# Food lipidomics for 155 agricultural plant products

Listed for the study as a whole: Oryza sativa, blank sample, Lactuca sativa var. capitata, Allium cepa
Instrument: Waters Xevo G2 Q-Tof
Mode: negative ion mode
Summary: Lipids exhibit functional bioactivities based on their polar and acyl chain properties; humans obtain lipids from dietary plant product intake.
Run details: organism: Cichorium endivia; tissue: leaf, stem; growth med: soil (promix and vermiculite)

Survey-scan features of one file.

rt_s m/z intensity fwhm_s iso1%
3 295.044 1.7e2 2 -
3 110.034 1.5e2 4 -
4 143.864 1.9e2 2 -
4 210.949 5.0e2 2 -
4 136.052 2.6e2 1 -
5 320.721 2.1e2 2 -
5 180.922 3.4e2 3 -
5 137.011 3.1e2 1 -
5 166.907 1.6e2 2 -
5 141.871 1.5e2 2 -
6 132.867 4.9e2 2 -
6 197.814 4.2e2 2 -
6 141.868 3.7e2 2 -
6 299.007 2.1e2 1 -
6 322.716 1.5e2 3 -
6 168.889 1.7e2 2 -
6 261.897 1.5e2 1 -
7 123.059 3.2e2 1 -
7 206.978 3.0e2 3 -
8 195.813 2.4e2 1 -
8 187.859 3.7e2 1 -
8 255.822 2.1e2 2 -
8 142.882 1.6e2 2 -
8 257.820 2.1e2 2 -
8 136.861 2.0e2 1 -
9 180.927 1.9e2 2 -
9 178.983 2.8e2 2 -
9 146.937 5.2e2 2 -
10 295.043 2.0e2 2 -
10 276.738 2.7e2 2 -
10 180.922 2.6e2 2 -
10 144.883 4.2e2 1 -
10 256.958 2.5e2 3 -
10 322.711 2.0e2 2 -
11 199.808 1.6e2 2 -
11 164.838 2.3e2 2 -
12 221.842 5.4e2 1 -
12 132.869 3.4e2 3 -
12 134.866 4.4e2 2 -
12 206.974 3.7e2 5 -
12 141.867 2.1e2 3 -
12 320.719 2.0e2 5 -
12 160.846 4.4e2 3 -
12 189.861 3.9e2 1 -
12 144.883 2.3e2 3 -
13 263.893 3.2e2 2 -
13 187.860 2.6e2 1 -
13 182.958 2.0e2 2 -
13 256.957 3.1e2 2 -
13 178.978 2.6e2 3 -
13 180.926 4.5e2 2 -
13 182.921 3.8e2 2 -
15 343.088 3.4e2 6 -
16 158.982 6.4e2 7 -
16 545.147 2.8e2 7 -
16 179.053 2.5e2 8 -
17 277.070 2.5e2 7 -
17 214.153 2.4e2 6 -
19 461.070 7.2e2 8 38
19 258.090 2.8e2 8 -
21 715.202 5.6e2 4 -
21 430.131 2.2e2 3 -
21 229.143 6.9e2 10 -
22 617.150 7.4e2 4 -
22 448.107 6.8e2 2 -
22 423.222 3.1e2 2 -
22 109.041 6.1e2 6 -
22 177.015 3.9e2 8 -
22 619.142 5.0e2 4 -
22 106.044 1.6e2 7 -
23 100.936 3.8e2 1 -
23 325.075 2.6e2 3 -
23 158.979 1.6e2 4 -
23 242.174 3.4e2 4 -
23 322.716 2.2e2 5 -
23 132.867 5.4e2 4 -
24 252.997 3.0e2 5 -
24 184.918 1.8e2 4 -
24 134.865 7.2e2 8 -
24 178.975 4.9e2 3 -
25 176.847 6.9e2 6 -
25 174.956 2.0e2 4 -
25 132.870 4.7e2 7 -
26 303.049 2.2e2 5 -
26 234.762 2.0e2 4 -
27 195.137 4.1e2 6 -
28 162.843 4.8e2 5 -
28 165.127 3.4e2 4 -
28 379.101 2.5e2 5 -
29 338.015 6.1e2 5 -
31 210.949 5.1e2 6 -
31 215.156 1.8e2 5 -
32 255.819 3.5e2 3 -
32 338.024 3.7e2 1 -
32 182.838 1.9e2 3 -
32 110.036 1.8e2 2 -
32 100.934 1.5e2 3 -
32 178.979 4.2e2 3 -
32 322.722 2.8e2 7 -
33 197.806 2.1e2 5 -
33 180.839 7.1e2 2 -
34 221.843 5.4e2 8 -
34 324.712 1.5e2 2 -
35 199.804 1.6e2 2 -
35 320.720 1.6e2 2 -
35 261.892 2.4e2 1 -
35 529.314 2.3e2 3 -
35 239.063 5.3e2 2 -
35 313.061 1.8e2 2 -
35 134.987 1.6e2 1 -
36 210.951 5.4e2 4 -
36 195.813 2.7e2 3 -
36 162.985 1.5e2 2 -
36 182.843 1.6e2 3 -
37 109.037 4.3e2 2 -
37 257.819 3.1e2 2 -
37 199.807 2.2e2 2 -
37 136.052 1.6e2 2 -
37 134.867 4.7e2 6 -
37 322.717 2.8e2 3 -
37 206.970 2.4e2 1 -
38 197.812 3.0e2 4 -
38 195.807 2.1e2 5 -
38 182.920 2.2e2 2 -
38 182.954 2.1e2 2 -
38 142.883 1.9e2 2 -
38 125.873 1.6e2 3 -
38 174.958 1.5e2 3 -
38 180.841 6.8e2 11 -
38 189.856 1.6e2 4 -
39 137.023 1.9e2 2 -
39 106.042 1.8e2 3 -
39 160.843 2.8e2 5 -
40 219.848 5.9e2 4 -
40 210.950 5.0e2 8 -
40 221.845 4.9e2 5 -
40 309.215 1.9e2 4 -
40 137.009 2.7e2 1 -
40 158.973 2.2e2 1 -
40 255.825 2.8e2 3 -
41 162.841 4.4e2 4 -
41 195.816 2.6e2 1 -
41 182.834 1.8e2 3 -
41 199.810 2.4e2 1 -
41 341.047 4.0e2 2 -
41 120.056 2.4e2 2 -
41 180.927 1.9e2 1 -
41 123.057 2.4e2 2 -
42 320.717 3.6e2 1 -
42 221.844 4.1e2 1 -
42 164.837 1.7e2 1 -
42 197.808 3.0e2 7 -
42 261.895 2.2e2 2 -
43 295.044 2.0e2 2 -
43 180.927 1.8e2 2 -
43 142.882 1.5e2 4 -
43 206.971 3.2e2 3 -
43 100.933 3.1e2 1 -
44 256.954 2.0e2 4 -
44 169.875 1.9e2 3 -
44 217.854 1.7e2 2 -
45 144.882 2.1e2 2 -
45 141.870 1.7e2 3 -
46 318.725 1.8e2 3 -
46 134.865 3.5e2 3 -
46 210.951 5.4e2 3 -
46 142.881 2.5e2 1 -
46 257.820 2.4e2 3 -
46 252.994 2.1e2 3 -
47 109.041 5.6e2 3 -
47 221.844 4.1e2 6 -
47 187.865 2.0e2 2 -
47 160.840 2.2e2 2 -
48 320.722 3.8e2 1 -
48 206.976 3.4e2 5 -
48 189.859 2.6e2 1 -
48 195.811 3.7e2 1 -
49 134.860 1.6e2 3 -
49 102.949 2.3e2 2 -
49 141.868 2.0e2 2 -
49 125.038 1.7e2 2 -
50 206.971 3.0e2 2 -
50 322.715 4.4e2 2 -
50 178.977 1.7e2 2 -
50 252.997 3.0e2 4 -
51 180.841 6.3e2 6 -
51 109.039 4.5e2 4 -
51 255.818 1.8e2 3 -
51 134.034 1.6e2 1 -
51 132.869 2.5e2 4 -
51 182.922 1.8e2 2 -
51 160.842 3.3e2 3 -
52 197.810 3.9e2 4 -
52 187.860 2.6e2 4 -
52 100.936 2.5e2 2 -
52 134.864 2.4e2 2 -
52 106.040 2.6e2 3 -
52 303.937 1.7e2 3 -
53 110.029 2.1e2 2 -
53 210.952 5.3e2 3 -
